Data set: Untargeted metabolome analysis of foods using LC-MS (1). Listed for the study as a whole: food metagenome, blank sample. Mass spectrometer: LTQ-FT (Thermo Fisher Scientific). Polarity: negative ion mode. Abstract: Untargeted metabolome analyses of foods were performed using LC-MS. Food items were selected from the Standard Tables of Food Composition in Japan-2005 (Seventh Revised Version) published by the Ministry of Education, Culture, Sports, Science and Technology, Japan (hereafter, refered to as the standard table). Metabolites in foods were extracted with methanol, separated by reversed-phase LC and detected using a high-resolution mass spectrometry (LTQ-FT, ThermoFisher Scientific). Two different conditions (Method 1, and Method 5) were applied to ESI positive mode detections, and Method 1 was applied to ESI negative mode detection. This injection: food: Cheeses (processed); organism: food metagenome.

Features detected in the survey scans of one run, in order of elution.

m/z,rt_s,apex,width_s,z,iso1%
358.126,1229,9.2e4,20,1,11
373.173,1229,5.3e4,15,1,15
644.308,1241,2.8e4,20,-,-
378.134,1243,1.3e5,20,1,12
765.318,1243,1.2e5,18,1,27
495.134,1246,9.5e4,22,1,16
947.313,1246,3.6e4,15,1,35
619.222,1251,3.4e4,20,1,24
805.432,1253,7.9e4,23,1,34
751.251,1261,1.1e5,20,1,23
672.321,1269,6.6e4,21,1,25
652.305,1279,1.3e5,21,1,26
373.173,1279,6.6e4,21,1,13
342.178,1299,3.6e4,11,1,19
432.210,1307,3.0e4,24,1,17
492.177,1325,1.4e5,26,1,17
631.258,1342,8.8e4,193,-,-
549.269,1342,3.8e4,22,1,24
1210.590,1345,2.8e4,21,1,51
1220.619,1350,3.1e4,18,1,61
583.189,1355,6.6e4,22,2,44
875.496,1357,1.4e5,16,1,36
865.468,1357,6.8e4,14,1,39
919.523,1357,2.6e4,19,1,41
949.395,1360,4.2e4,16,1,42
640.342,1364,7.6e4,16,1,23
517.282,1366,1.1e5,18,1,19
803.427,1371,9.7e4,16,1,33
775.384,1371,5.9e4,16,1,31
831.470,1373,4.1e4,14,1,33
459.181,1373,3.6e4,16,-,-
941.349,1373,3.2e4,16,1,35
667.300,1373,2.6e4,14,2,59
320.173,1383,6.1e4,7,-,-
889.483,1385,6.3e4,12,1,34
998.475,1387,4.5e4,12,1,42
677.330,1395,8.8e4,17,1,24
1008.540,1395,8.7e4,14,1,42
962.535,1395,3.1e4,14,1,41
998.511,1395,3.0e4,17,1,48
705.394,1395,2.7e4,12,1,31
731.384,1397,1.4e5,19,1,27
410.205,1397,8.3e4,21,1,15
353.147,1397,2.7e4,14,1,18
674.327,1397,2.6e4,19,1,28
793.421,1400,9.0e4,29,1,31
1057.546,1400,2.7e4,17,1,57
736.363,1402,9.0e4,19,1,30
1013.519,1402,4.1e4,14,1,49
692.337,1404,1.6e5,14,1,28
415.183,1404,1.3e5,19,1,15
626.279,1409,4.8e4,17,1,26
770.362,1409,3.5e4,12,1,29
1050.524,1416,4.9e4,13,1,52
829.388,1419,1.3e5,12,1,33
1242.692,1424,6.5e4,11,1,58
962.458,1426,9.5e4,20,1,40
415.231,1426,4.9e4,17,1,14
399.189,1428,8.0e4,22,1,16
715.327,1428,3.1e4,176,-,-
871.432,1430,4.1e4,15,2,84
898.458,1432,5.0e4,12,2,85
575.287,1434,4.5e4,15,1,25
318.167,1436,2.7e4,17,1,11
343.199,1438,1.3e5,7,-,-
602.196,1445,2.9e4,18,1,27
783.384,1448,2.8e4,12,1,30
625.321,1455,7.3e4,16,1,24
709.387,1455,4.6e4,16,1,30
730.327,1459,3.1e4,16,1,27
562.273,1459,2.7e4,20,1,25
718.363,1462,7.5e4,13,1,26
502.216,1466,1.4e5,19,1,18
821.380,1466,6.9e4,13,1,31
603.246,1466,3.5e4,16,1,26
1101.427,1468,5.1e4,13,1,47
753.354,1472,8.1e4,13,1,26
945.490,1472,2.9e4,84,1,45
614.238,1479,1.6e5,13,2,50
588.171,1479,9.4e4,19,1,22
1229.488,1479,6.6e4,13,1,58
917.965,1481,6.7e4,14,2,118
818.526,1481,3.0e4,13,1,43
527.368,1483,4.4e4,12,1,20
505.252,1487,3.2e4,30,1,19
940.488,1491,7.2e4,13,1,45
596.287,1493,3.3e4,11,2,56
822.438,1496,5.3e4,11,1,32
1193.584,1496,3.7e4,13,1,61
946.504,1498,4.1e4,11,1,51
522.294,1502,6.2e4,13,1,23
872.521,1504,7.0e4,18,1,34
592.274,1504,3.6e4,16,1,25
489.304,1507,1.3e5,13,1,20
445.278,1507,9.6e4,13,1,17
845.559,1507,9.4e4,11,1,38
617.399,1507,6.0e4,15,1,27
363.167,1507,3.2e4,15,1,16
1095.498,1509,5.8e4,13,1,46
790.447,1511,1.6e5,13,1,35
